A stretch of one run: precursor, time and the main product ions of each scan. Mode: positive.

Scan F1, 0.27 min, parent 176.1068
70.070/100.00
113.075/49.12
98.064/15.01
159.081/14.39
116.075/12.37
114.060/6.94
87.048/5.99
130.097/4.81
156.979/3.99
101.014/3.83
86.063/3.63
84.088/3.24
136.934/3.11
131.022/3.08

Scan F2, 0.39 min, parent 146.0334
84.085/100.00
84.049/27.86
84.964/12.18
85.089/8.70
102.094/7.75
86.100/5.96
100.116/5.70
86.064/5.05
105.005/4.79
102.024/4.53
91.059/3.48
102.973/3.31

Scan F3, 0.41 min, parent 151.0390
105.007/100.00
86.997/71.19
123.018/53.22
128.023/46.29
68.987/24.01
146.035/18.59
110.013/18.38
100.029/15.93
96.992/14.66
118.039/13.45
82.017/9.93
106.008/8.60
107.005/7.70
88.995/7.16
87.998/7.09
125.015/5.85
147.035/4.80
129.024/4.17
124.018/3.99
135.036/3.77
130.020/3.54
69.990/3.29
95.066/3.21
110.039/3.19
101.029/3.17
124.999/3.08

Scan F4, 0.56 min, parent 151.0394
86.997/100.00
105.007/98.49
123.018/79.39
128.023/68.12
146.034/35.45
68.987/31.96
110.039/23.67
110.013/20.67
96.992/18.92
100.028/16.99
82.019/16.81
107.005/14.42
106.009/11.97
87.999/11.69
118.037/10.59
88.995/8.84
133.055/7.23
129.024/7.09
101.029/6.22
147.039/6.22
102.024/5.94
119.040/5.52
128.993/4.74
101.013/4.33
70.986/3.82
135.032/3.82
124.019/3.68
120.037/3.50

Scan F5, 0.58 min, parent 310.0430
238.006/100.00
256.015/58.11
219.995/56.49
136.080/11.52
162.058/10.04
201.984/8.76
84.085/7.84
250.023/7.22
257.018/6.56
98.978/6.48
239.009/6.34
254.059/6.13
228.019/4.99
191.999/4.85
240.040/4.76
130.089/4.65
210.012/4.48
154.945/4.08
240.014/4.02
86.100/3.97
218.033/3.97
220.999/3.71
264.039/3.71
236.047/3.54
177.013/3.37
84.964/3.28
134.063/3.28
288.931/3.25
199.041/3.11

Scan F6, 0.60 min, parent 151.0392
105.007/100.00
86.997/98.10
123.017/52.29
128.024/32.10
146.034/30.13
104.053/28.66
110.014/21.07
118.038/19.10
106.006/18.47
68.986/17.76
100.028/17.35
96.992/14.82
133.056/14.05
110.039/11.24
103.046/10.74
116.051/10.53
102.028/10.32
87.997/10.11
88.993/9.27
135.033/8.64
134.064/8.15
69.989/7.51
107.005/7.17
105.039/6.88
98.985/6.81
82.018/6.18
66.026/6.11
124.018/5.69
125.015/5.69

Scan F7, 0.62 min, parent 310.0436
238.006/100.00
256.016/46.78
219.995/44.85
162.060/13.20
201.984/8.44
239.007/7.10
221.000/5.73
136.079/5.61
84.084/5.50
254.034/3.86
204.041/3.70
250.021/3.54
222.034/3.49
264.038/3.47
150.059/3.42
236.045/3.22

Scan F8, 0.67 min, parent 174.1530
116.053/100.00
104.053/95.61
109.027/80.52
133.056/75.73
132.047/71.58
100.023/48.49
70.071/42.02
134.063/35.40
84.964/30.42
160.043/28.34
105.061/22.60
89.043/20.00
162.058/18.70
123.037/15.61
118.034/15.47
174.151/15.04
122.029/13.23
136.934/11.66
103.046/10.79
105.036/10.58
84.086/10.29
161.052/10.29
107.053/9.35
144.058/8.42
92.991/8.20
117.054/7.56
113.075/7.48
159.038/7.48
131.038/7.26
148.042/6.98
130.070/6.91
78.052/6.40
149.051/6.40
114.025/6.33
146.034/5.83
113.019/5.76

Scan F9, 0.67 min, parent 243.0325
162.059/100.00
134.064/25.17
208.032/24.41
226.043/17.37
236.025/13.66
190.021/9.44
116.053/8.29
144.050/7.81
238.006/7.45
163.061/7.37
150.059/7.29
199.042/5.91
106.070/5.85
151.063/5.73
218.015/4.65
219.997/4.36
207.026/4.23
178.052/4.06
172.011/4.05
84.086/3.91
185.045/3.73
209.037/3.49
204.035/3.47
188.038/3.37
200.008/3.13

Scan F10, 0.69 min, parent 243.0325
162.059/100.00
208.032/32.91
134.064/29.22
226.043/25.22
163.063/13.33
190.021/13.04
236.024/10.34
116.054/10.20
144.049/9.44
219.996/9.05
238.004/8.21
150.060/8.14
207.023/8.03
172.009/7.48
225.034/6.08
84.085/5.29
218.015/4.85
188.037/4.82
109.029/4.71
199.044/4.21
185.046/3.87
200.005/3.83
135.068/3.73
151.064/3.72
152.074/3.34
178.054/3.11

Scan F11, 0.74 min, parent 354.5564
162.058/100.00
208.047/58.35
238.006/28.59
199.044/23.99
256.016/19.37
254.036/19.10
132.106/17.63
219.994/15.65
86.101/10.60
236.024/8.61
163.062/7.51
134.065/7.08
194.050/6.99
221.036/5.48
226.042/4.87
243.031/4.56
172.013/4.40
190.037/4.13
178.052/4.07
185.046/4.03
131.007/4.01
84.086/3.91
149.017/3.82
110.077/3.70
98.982/3.66
218.016/3.46
280.018/3.35
228.023/3.31
257.021/3.25
255.040/3.13

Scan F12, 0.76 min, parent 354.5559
162.059/100.00
208.048/67.24
238.005/31.32
199.044/27.44
254.037/20.90
256.015/14.79
219.995/11.56
185.046/10.78
163.063/10.67
132.106/9.47
86.100/9.37
226.043/8.64
134.063/8.48
236.029/8.44
221.039/6.02
230.043/5.39
280.017/4.13
194.050/3.98
239.007/3.78
178.055/3.32
166.090/3.29
243.033/3.23
150.057/3.19
201.986/3.05

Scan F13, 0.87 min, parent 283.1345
120.085/100.00
236.189/22.22
84.086/21.35
103.058/17.58
136.079/16.85
165.060/15.47
134.101/14.53
263.908/13.51
178.098/13.29
177.061/12.71
240.030/11.91
162.094/11.77
254.038/10.82
281.208/9.80
123.096/9.15
146.064/8.79
162.059/8.50
123.047/8.42
70.070/8.35
235.185/8.35
121.083/8.21
220.045/7.77
236.026/7.48
132.051/6.32
203.085/6.32
256.014/5.74
122.084/5.66
152.128/5.52
234.964/5.52

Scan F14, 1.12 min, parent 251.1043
234.956/100.00
216.945/14.07
198.936/7.06
137.050/4.96
174.988/4.29
200.949/4.03
110.076/3.70
235.954/3.36
225.007/3.29

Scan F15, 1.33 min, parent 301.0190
186.094/100.00
221.062/52.98
185.086/31.47
108.072/20.90
248.944/15.33
266.950/14.60
230.934/12.89
263.910/11.19
223.057/10.79
219.048/10.22
204.035/9.83
146.019/8.52
187.101/8.35
276.079/7.67
169.065/6.70
212.923/6.59
222.062/5.96
84.087/5.68
164.027/5.34
231.932/5.17
128.004/5.05
154.088/4.94
194.914/4.88
294.088/4.77
269.929/4.71
84.966/4.37
86.100/4.37

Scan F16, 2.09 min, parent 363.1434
304.096/100.00
278.116/42.02
260.106/29.91
305.102/20.56
86.040/12.21
144.084/5.29
279.112/5.24
205.098/4.65
150.054/4.10
120.086/3.92
276.098/3.87
278.081/3.87
176.076/3.51
337.208/3.51
323.879/3.46

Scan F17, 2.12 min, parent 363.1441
304.096/100.00
278.116/44.78
260.105/23.95
305.097/16.06
86.040/14.43
167.113/6.30
150.059/6.17
232.109/5.38
336.918/5.09
279.115/4.50
337.209/4.42
306.102/4.30
290.906/3.92
233.093/3.88
205.101/3.80
320.896/3.71
302.893/3.67
188.072/3.63
86.100/3.59
110.073/3.34
219.075/3.30
261.111/3.21
286.932/3.21

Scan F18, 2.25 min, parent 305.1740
100.080/100.00
263.909/68.51
146.085/35.50
245.898/21.46
102.095/17.22
264.904/15.38
82.070/13.40
137.111/12.98
84.085/12.24
86.102/10.82
169.138/10.21
132.106/10.09
281.921/9.53
101.081/9.47
259.172/9.04
74.065/7.07
239.023/6.89
128.076/6.82
230.937/6.64
110.074/6.15
237.882/6.03
114.095/5.72
221.168/5.72
72.084/5.66
237.010/5.60
133.108/5.11
241.160/4.98
100.044/4.80
269.929/4.80
81.072/4.74
205.174/4.74

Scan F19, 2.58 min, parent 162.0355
116.053/100.00
144.048/92.45
89.043/40.15
134.065/35.37
146.063/22.92
143.041/13.02
128.027/12.53
117.060/12.10
105.049/11.25
145.054/10.25
104.052/9.11
107.053/8.75
137.031/7.68
115.046/7.54
127.024/5.91
144.083/5.91

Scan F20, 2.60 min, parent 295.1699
120.084/100.00
252.050/58.11
162.059/57.76
136.066/52.10
208.060/48.51
250.035/35.38
224.055/33.18
248.095/25.59
234.037/24.72
86.100/24.51
282.031/23.12
206.044/19.12
226.047/18.79
268.044/18.65
84.049/15.32
84.087/14.59
251.145/13.59
166.091/13.20
278.026/13.12
256.052/12.93
107.055/12.60
238.041/12.19
165.058/11.79
180.066/11.33
222.034/11.13
249.097/10.66
136.045/10.60
232.020/10.06
232.097/10.06
254.038/9.99
126.059/9.73
255.041/9.46
210.047/9.39
240.074/9.39
283.037/9.33
137.063/8.53

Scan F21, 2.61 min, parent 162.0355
116.054/100.00
144.049/68.95
89.043/36.89
134.064/35.13
117.059/13.26
107.052/10.33
133.056/10.08
145.055/9.04
106.070/6.54
146.064/4.88
148.044/4.23
128.028/4.08

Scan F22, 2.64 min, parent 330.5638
162.059/100.00
282.032/39.67
264.021/15.26
238.042/14.32
256.053/13.94
163.062/9.55
210.047/8.16
220.032/7.95
254.037/7.62
300.042/6.98
208.064/6.65
228.057/6.26
202.021/6.15
246.010/5.49
144.048/4.06
192.037/3.91
134.064/3.79
283.034/3.47
190.053/3.31
236.026/3.20

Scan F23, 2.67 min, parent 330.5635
162.059/100.00
282.031/40.31
256.052/15.66
264.021/15.10
238.042/14.10
163.062/9.33
220.031/8.50
210.047/7.65
254.036/7.01
228.058/6.87
300.042/6.83
202.022/5.79
208.064/5.39
246.011/4.89
134.064/4.17
190.054/4.12
144.048/4.06
192.037/3.97
283.035/3.90
236.028/3.36

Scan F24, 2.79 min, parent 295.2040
206.121/100.00
107.053/80.27
278.178/58.64
252.048/18.02
149.064/14.58
162.059/11.43
208.059/11.41
102.095/11.31
120.084/10.30
226.048/9.89
295.206/9.29
207.123/8.38
84.085/8.36
237.125/8.32
224.051/8.04
279.180/7.57
130.125/6.81
234.035/5.92
110.076/5.57
191.039/5.43
108.056/4.93
100.080/4.82
268.043/4.82
136.078/4.81
282.033/4.56
222.038/4.24
129.105/4.18
172.135/4.16
250.035/4.04
190.049/3.94
238.042/3.76
270.038/3.57
147.154/3.27
219.119/3.27
161.111/3.17
86.102/3.03

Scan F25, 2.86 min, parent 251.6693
249.164/100.00
234.954/79.93
250.168/27.95
84.084/21.33
216.946/20.97
235.955/14.98
86.102/14.77
120.086/14.28
110.075/13.73
162.058/12.68
146.062/11.78
175.126/11.29
189.143/10.80
130.091/10.03
147.117/9.89
198.931/9.41
221.165/9.13
203.160/8.99
150.117/8.78
102.059/8.71
84.049/7.67
207.078/7.32
122.103/6.83
118.067/6.69
174.989/6.62
210.050/6.55
70.071/6.34
186.056/6.27
150.093/5.99
167.034/5.92
132.087/5.78
121.069/5.71
148.118/5.58
151.129/5.51
185.099/5.51
95.063/5.44

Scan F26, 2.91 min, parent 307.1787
112.090/100.00
70.070/95.46
170.100/93.75
203.037/70.07
221.048/59.38
128.074/54.74
137.063/47.61
130.068/30.37
307.181/29.61
146.031/27.81
110.076/25.98
156.084/22.27
221.168/20.31
120.085/18.93
264.204/17.74
305.157/16.54
150.059/16.36
263.908/14.78
84.085/14.53
243.115/13.71
129.075/12.39
86.100/11.89
282.030/10.88
100.025/10.82
137.114/10.75
147.047/10.57
266.190/10.50
82.071/9.88
205.172/9.69
157.082/9.63
136.112/9.31
175.120/8.87
169.094/8.62
168.082/8.55
146.064/8.49
155.077/8.49

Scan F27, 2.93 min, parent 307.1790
70.070/100.00
112.091/95.26
170.100/63.48
128.074/43.09
221.047/40.33
203.036/39.50
137.064/36.84
110.075/24.77
307.177/24.19
84.086/23.94
130.069/21.85
264.212/19.82
86.102/14.72
243.117/13.94
82.069/11.55
175.044/11.50
156.081/11.24
107.054/10.88
305.161/10.67
116.074/10.20
220.035/9.83
182.101/9.63
222.049/9.63
146.031/9.42
221.170/9.31
120.083/9.11
130.089/9.11
263.909/9.05
137.111/9.00
144.086/8.48
206.127/8.43
147.050/8.27
129.106/8.12
188.074/8.06
256.055/7.96
149.065/7.81

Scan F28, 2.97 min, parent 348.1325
348.133/100.00
330.122/86.96
132.049/54.44
284.020/44.02
244.111/42.65
248.141/37.48
330.025/35.38
302.029/34.38
146.065/17.80
86.102/16.92
129.107/16.48
84.085/14.93
331.125/14.33
249.129/14.16
176.075/13.77
211.091/13.72
329.116/13.66
187.112/13.61
136.080/12.23
120.085/11.68
300.017/11.63
328.010/11.57
70.070/11.30
105.061/10.96
147.115/10.58
223.082/10.08
285.022/9.64
301.120/9.53
155.084/9.37
286.014/9.37
127.093/9.26
142.089/8.76
266.009/8.37
162.059/8.15
134.064/7.93
216.116/7.28

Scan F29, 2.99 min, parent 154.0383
128.054/100.00
146.064/98.19
129.052/15.25
130.069/11.24
129.036/10.86
145.056/7.19
117.062/4.84
95.054/4.46
105.048/4.01
119.052/3.52
147.067/3.33

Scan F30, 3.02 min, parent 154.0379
128.053/100.00
146.064/98.34
129.060/26.42
130.068/12.32
145.056/9.91
117.061/8.41
132.047/6.19
147.069/5.14
101.048/4.14
144.048/4.09

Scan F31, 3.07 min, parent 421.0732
266.037/100.00
248.027/44.12
240.057/20.62
230.047/17.43
284.046/14.89
267.041/11.57
146.064/11.29
222.046/11.16
238.041/10.74
162.059/8.56
120.085/8.51
136.079/8.40
230.019/7.98
249.031/7.48
214.050/7.37
220.031/6.81
86.102/6.64
204.037/6.48
173.134/6.34
186.029/6.26
339.230/6.10
247.058/6.08
421.070/5.87
110.074/5.70
175.121/5.18
170.065/5.04
192.070/4.88
116.074/4.46
418.124/4.46
202.020/4.10
187.113/3.92
130.091/3.87
276.204/3.85
395.087/3.78
159.118/3.63
247.106/3.63

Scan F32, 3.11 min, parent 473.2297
167.074/100.00
231.069/98.29
146.064/47.90
192.069/25.20
309.168/22.63
266.036/21.39
107.054/20.53
86.102/18.12
173.133/17.71
385.136/16.74
110.074/15.88
184.101/13.65
200.143/13.51
70.069/13.18
175.080/11.81
214.049/11.55
72.086/11.42
249.096/11.42
386.128/11.42
162.058/11.29
187.148/11.22
148.007/11.16
283.161/11.16
183.118/10.83
136.080/10.37
166.091/10.37
187.108/9.97
129.106/9.71
147.117/9.45
267.109/9.38
293.086/8.92
245.122/8.73
168.073/8.66
248.033/8.40
299.142/8.40
229.115/8.33

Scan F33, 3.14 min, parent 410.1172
410.118/100.00
136.079/20.10
343.147/18.01
86.101/11.90
325.135/10.05
302.188/8.44
407.231/8.36
146.062/8.10
110.075/7.48
361.224/7.42
84.086/6.76
361.158/6.03
307.128/5.95
408.237/5.64
331.145/5.62
261.160/5.44
120.085/5.20
130.091/4.89
244.131/4.78
147.118/4.34
180.080/4.32
294.037/4.04
107.053/3.88
129.106/3.78
147.048/3.52
162.059/3.42
352.076/3.18
362.226/3.18
289.121/3.16
344.156/3.08
295.122/3.02
197.132/2.95
156.081/2.87
144.084/2.85
209.085/2.84
259.071/2.79

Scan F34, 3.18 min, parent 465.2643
131.085/100.00
86.101/92.19
175.123/58.15
242.152/51.37
157.138/51.07
159.081/50.15
120.086/43.36
289.164/37.18
136.079/36.28
417.220/29.17
272.138/28.56
131.122/28.47
171.118/28.08
156.080/24.41
110.077/22.69
130.091/21.98
441.178/21.78
84.085/21.48
101.076/21.48
255.110/21.07
383.173/19.65
459.194/19.65
400.195/19.15
84.048/18.95
443.195/18.64
366.149/18.24
129.071/17.63
87.061/16.92
244.166/16.92
185.168/16.71
70.072/16.61
243.116/16.31
87.105/16.21
143.122/15.70
122.073/15.50
158.092/15.50

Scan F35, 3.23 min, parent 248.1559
225.094/100.00
155.122/61.04
112.116/27.86
223.031/26.86
241.041/25.61
210.071/22.53
84.086/20.19
107.053/19.57
226.099/17.46
131.054/15.16
205.021/12.89
113.076/12.23
209.044/12.15
182.076/10.25
91.059/9.89
129.143/9.51
119.053/9.27
103.059/9.12
207.083/7.12
120.061/6.76
181.070/6.30
179.087/6.00
211.078/5.04
104.065/5.01
154.080/5.00
197.062/4.91
105.049/4.77
229.207/4.67
187.033/4.63
178.080/4.58
197.099/4.58
187.011/4.50
121.068/4.44
197.132/4.23
147.047/4.06
110.075/3.95

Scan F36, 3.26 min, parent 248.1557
225.095/100.00
155.122/66.70
112.116/23.21
84.085/17.35
223.032/17.27
210.072/16.02
226.098/15.84
107.054/13.18
241.042/13.01
91.059/12.46
120.060/12.30
113.075/11.12
131.054/10.80
119.053/9.19
104.066/8.45
103.059/8.19
205.020/7.66
182.075/7.51
179.089/6.78
211.076/6.30
209.044/5.61
207.085/5.51
197.100/4.75
178.083/4.61
229.205/4.59
156.125/4.56
129.142/4.21
181.068/4.11
121.068/3.92
169.022/3.78
154.083/3.56
105.049/3.42
141.074/3.41
105.074/3.13
163.043/3.13
212.180/3.09

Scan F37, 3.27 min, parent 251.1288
223.031/100.00
241.041/74.61
225.095/45.02
205.020/44.31
226.097/41.85
155.121/30.37
209.042/21.74
84.086/17.87
234.956/17.54
112.116/17.36
187.010/16.60
156.125/15.44
107.053/15.15
187.031/12.51
169.022/12.19
131.053/11.25
120.060/11.07
177.028/10.35
236.041/10.13
110.076/10.02
151.012/9.88
210.069/9.33
113.075/9.26
103.060/8.14
91.057/7.89
227.101/7.81
179.089/7.20
121.066/7.05
182.074/6.91
113.118/6.58
105.075/6.33
211.075/6.29
242.048/6.11
224.035/6.08
181.095/5.93
233.066/5.82

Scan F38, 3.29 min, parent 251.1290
223.031/100.00
241.042/97.90
205.021/57.13
225.094/50.44
226.097/44.56
234.955/32.74
84.086/27.73
155.122/26.42
112.117/22.71
107.053/20.54
187.014/20.54
209.044/20.23
91.059/18.46
156.124/17.09
169.023/15.98
210.073/15.26
131.089/14.36
137.111/13.37
213.049/12.52
211.075/11.61
119.055/9.98
120.059/9.78
113.076/9.46
197.103/9.20
110.077/9.13
233.069/9.13
155.087/8.87
133.001/8.81
208.086/8.42
197.051/8.28
216.949/8.15
123.048/8.03
79.060/7.96
179.044/7.70
92.063/7.57
224.041/7.31

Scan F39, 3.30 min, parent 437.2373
437.239/100.00
287.120/25.07
305.130/23.03
269.108/10.21
86.101/4.46
204.137/3.88
288.124/3.69
251.098/3.51
306.137/3.45
227.108/3.33
199.109/3.29
120.083/3.03
136.080/2.85
84.086/2.49
110.074/2.49
225.123/2.39
285.165/2.28
129.107/2.26
116.076/2.22
130.088/2.13
434.279/2.04
253.147/1.95
185.167/1.85
435.178/1.84
183.117/1.83
148.079/1.80
146.065/1.79
147.047/1.74
159.096/1.74
241.045/1.74
155.118/1.72
196.068/1.69
135.119/1.67
435.237/1.64
205.090/1.57
283.128/1.52

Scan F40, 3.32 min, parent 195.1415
135.121/100.00
93.074/27.34
79.058/26.32
107.090/23.67
133.105/18.62
105.050/18.10
91.058/14.00
174.989/10.10
81.075/9.47
105.073/8.95
135.047/8.95
95.053/7.53
136.127/7.14
83.053/5.56
147.068/5.56
107.054/5.29
117.075/4.89
131.092/4.85
149.138/4.38
95.087/3.71
77.043/3.43
165.008/3.12

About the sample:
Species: Mus musculus
Acquired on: impact
Method: LC-MS C18 positive ESI, maXis Impact
Infection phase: post
Time: day 24 post-infection
Material: feces
Health: Chagas disease (infected)
Treatment: Trypanosoma cruzi infection (CL+Luc)
Latitude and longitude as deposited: 32.84 N, 117.26 W
Extract: 50% methanol
Accession: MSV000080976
